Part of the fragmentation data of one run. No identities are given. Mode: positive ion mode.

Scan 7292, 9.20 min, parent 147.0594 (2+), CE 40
54.716:300
84.045:999
90.527:292
130.050:910

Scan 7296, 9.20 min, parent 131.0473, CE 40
84.045:267
85.048:999
86.032:62
103.059:27

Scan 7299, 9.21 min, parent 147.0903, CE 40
58.288:281
67.949:272
70.239:221
84.045:999
113.466:251
130.050:694

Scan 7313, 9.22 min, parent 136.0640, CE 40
62.052:48
89.055:999
109.011:427
136.063:317

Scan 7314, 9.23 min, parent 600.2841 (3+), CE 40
126.055:179
129.066:330
129.103:691
144.066:151
158.093:256
169.062:122
171.077:507
175.120:382
189.088:597
199.072:179
217.083:739
218.087:100
226.120:155
243.146:152
331.170:117
388.231:139
428.224:122
445.253:924
446.255:497
574.294:446
575.300:235
593.947:163
594.281:170
661.328:999
662.332:589
740.867:106
774.417:98
775.415:110
791.385:647
791.885:326
792.393:163
876.356:127
1023.424:264
1024.432:431
1025.447:106
1137.522:129

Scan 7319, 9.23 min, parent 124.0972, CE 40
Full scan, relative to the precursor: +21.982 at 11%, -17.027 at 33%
63.892:369
79.087:359
93.985:361
112.040:999
114.963:388

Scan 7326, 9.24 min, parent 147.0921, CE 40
50.154:163
50.194:170
84.045:999
110.727:190
122.728:185
130.050:546
134.302:182

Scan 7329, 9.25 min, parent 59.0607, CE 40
56.997:6
59.061:999

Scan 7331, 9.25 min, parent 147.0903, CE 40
59.420:237
84.045:999
95.471:230
102.311:203
130.050:394

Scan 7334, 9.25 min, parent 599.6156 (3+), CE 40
126.055:341
129.066:443
129.103:907
141.066:214
158.092:183
171.077:551
175.119:503
189.088:588
198.090:143
199.072:191
214.031:150
217.082:786
218.085:213
226.119:227
226.186:175
226.225:150
304.207:180
304.249:154
388.231:174
445.254:879
446.254:585
574.293:415
575.295:235
594.278:183
594.618:219
661.326:822
662.331:999
663.331:390
791.376:145
791.884:720
792.380:244
849.388:191
1023.427:204
1024.425:288
1025.430:406
1295.776:160

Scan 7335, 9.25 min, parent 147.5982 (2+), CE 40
50.812:86
82.141:97
83.379:92
84.045:999
100.685:100
102.055:119
119.947:98
130.050:586
131.055:172
132.513:89
229.348:107

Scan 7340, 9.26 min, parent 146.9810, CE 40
67.094:220
84.045:999
85.875:215
130.050:867

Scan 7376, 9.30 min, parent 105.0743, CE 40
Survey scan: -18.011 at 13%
53.039:328
58.924:230
79.055:447
95.049:999

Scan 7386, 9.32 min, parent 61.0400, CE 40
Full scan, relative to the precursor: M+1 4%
61.040:999
61.084:9

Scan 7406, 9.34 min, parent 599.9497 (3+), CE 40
126.055:158
129.066:225
129.103:573
158.093:242
169.061:93
171.077:338
175.119:307
186.126:92
189.087:437
199.071:130
203.103:99
217.082:684
226.119:131
243.146:109
257.160:87
331.167:142
331.209:103
388.229:188
445.252:967
446.252:174
498.220:91
574.295:379
575.302:102
593.609:153
593.945:140
594.272:138
603.269:87
661.328:999
662.326:313
790.885:415
791.384:316
791.883:176
876.357:145
1005.419:119
1023.439:381
1024.422:225

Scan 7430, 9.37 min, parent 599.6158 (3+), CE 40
126.056:123
129.066:193
129.103:500
144.066:86
154.050:76
158.093:139
169.060:92
171.077:371
175.120:202
186.127:80
187.073:81
189.087:404
199.073:88
217.083:504
226.119:82
243.147:74
314.182:70
331.168:95
388.232:105
445.252:797
446.255:208
503.215:98
574.295:308
593.951:139
661.328:999
662.331:274
675.834:101
774.408:112
790.880:327
791.387:379
791.877:69
876.359:155
877.356:68
1023.425:365
1024.429:116
1136.523:110

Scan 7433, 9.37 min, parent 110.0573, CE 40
63.048:758
70.066:115
83.060:653
93.045:435
110.060:999

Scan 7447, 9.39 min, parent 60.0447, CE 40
60.045:999
60.081:271

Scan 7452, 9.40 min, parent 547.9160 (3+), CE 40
118.087:999
120.081:888
126.055:115
129.066:236
129.103:981
130.327:160
147.718:107
169.062:115
171.077:321
175.108:658
189.088:456
199.072:163
217.082:641
227.724:258
236.105:119
274.104:121
279.025:122
304.213:248
388.148:137
476.167:119
506.196:127
603.277:125
1197.749:127
1360.400:142

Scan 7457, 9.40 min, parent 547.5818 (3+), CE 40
118.086:999
120.081:940
123.513:164
129.066:223
129.102:920
169.061:267
171.077:670
175.108:739
189.087:316
217.083:722
274.113:182
300.121:174
303.771:168
703.827:367
876.362:282
1024.431:211

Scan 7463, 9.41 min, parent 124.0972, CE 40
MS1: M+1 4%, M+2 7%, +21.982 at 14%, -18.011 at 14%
72.079:462
76.010:595
80.002:627
96.045:551
112.039:999

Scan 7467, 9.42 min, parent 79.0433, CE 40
61.011:307
62.019:70
62.990:43
63.998:999
79.043:61

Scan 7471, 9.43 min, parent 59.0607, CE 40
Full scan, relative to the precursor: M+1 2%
59.061:999

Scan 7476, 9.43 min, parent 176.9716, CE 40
149.024:999
158.961:627
159.081:20
160.080:22
176.972:328

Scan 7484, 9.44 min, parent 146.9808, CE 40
63.102:165
72.324:161
84.045:999
130.050:622

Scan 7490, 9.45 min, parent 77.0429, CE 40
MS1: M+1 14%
77.043:999

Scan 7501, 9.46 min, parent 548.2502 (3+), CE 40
115.051:105
118.087:957
119.833:84
120.081:862
121.084:110
125.285:84
126.056:96
129.066:219
129.103:999
130.106:87
145.062:111
162.325:86
169.062:174
171.077:358
175.108:516
176.111:84
187.071:101
189.087:362
202.965:85
217.082:585
274.104:102
318.132:99
534.528:95
550.609:96
555.259:107
569.255:97
603.773:156
695.306:106
835.263:98
1024.412:132
1073.151:105
1137.495:106

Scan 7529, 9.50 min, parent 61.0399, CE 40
61.040:999

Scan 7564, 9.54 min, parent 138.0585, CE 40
76.030:765
79.095:365
91.050:515
110.072:432
138.055:999

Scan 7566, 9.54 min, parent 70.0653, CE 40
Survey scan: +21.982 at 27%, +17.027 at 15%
68.050:19
70.065:999

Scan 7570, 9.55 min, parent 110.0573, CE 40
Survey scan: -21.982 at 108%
63.048:999
92.047:107
110.060:186

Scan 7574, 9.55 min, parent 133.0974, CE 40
70.065:917
74.024:999
88.039:387
105.070:576
116.035:304
116.071:277
120.006:252
133.101:564

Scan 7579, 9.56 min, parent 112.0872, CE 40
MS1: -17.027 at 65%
70.065:999
95.061:651
112.088:160

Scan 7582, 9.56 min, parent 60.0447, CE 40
60.045:999
60.081:163

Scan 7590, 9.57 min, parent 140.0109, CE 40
56.443:269
63.297:287
70.263:334
84.818:304
113.071:319
115.583:305
116.716:338
116.972:999

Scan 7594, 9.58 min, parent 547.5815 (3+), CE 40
118.087:972
120.081:924
129.066:359
129.102:999
147.326:121
171.077:289
175.108:587
189.087:389
199.072:253
217.083:646
226.429:168
274.103:189
304.240:147
318.129:150
342.093:129
432.900:139
513.312:133
603.271:147
645.279:166
715.794:138
729.324:176
829.434:150
1136.516:293
1137.497:147

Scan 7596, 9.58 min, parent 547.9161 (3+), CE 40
115.051:157
118.087:999
120.081:654
126.055:161
129.066:201
129.103:904
130.401:85
153.066:131
169.060:132
171.077:398
173.056:97
175.108:508
175.368:91
189.087:339
199.073:124
217.083:590
218.849:94
256.096:111
279.783:89
289.154:100
294.328:103
388.150:129
474.323:92
675.117:107
753.326:133
876.347:143
1023.423:148
1136.505:193

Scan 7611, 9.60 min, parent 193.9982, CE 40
56.050:29
58.066:22
59.049:40
70.065:25
71.073:168
72.081:999
84.081:29
123.011:478
135.044:149
147.081:54
158.961:46
176.972:88

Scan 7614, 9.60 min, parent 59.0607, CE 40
59.061:999

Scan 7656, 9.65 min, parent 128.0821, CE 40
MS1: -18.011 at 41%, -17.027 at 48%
82.065:999

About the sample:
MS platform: Thermo Q Exactive HF-X Orbitrap
Study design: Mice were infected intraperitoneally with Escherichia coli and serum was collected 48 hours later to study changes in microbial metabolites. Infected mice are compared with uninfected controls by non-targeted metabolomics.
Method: positive ion data-dependent MS/MS
Run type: pooled QC
Sample: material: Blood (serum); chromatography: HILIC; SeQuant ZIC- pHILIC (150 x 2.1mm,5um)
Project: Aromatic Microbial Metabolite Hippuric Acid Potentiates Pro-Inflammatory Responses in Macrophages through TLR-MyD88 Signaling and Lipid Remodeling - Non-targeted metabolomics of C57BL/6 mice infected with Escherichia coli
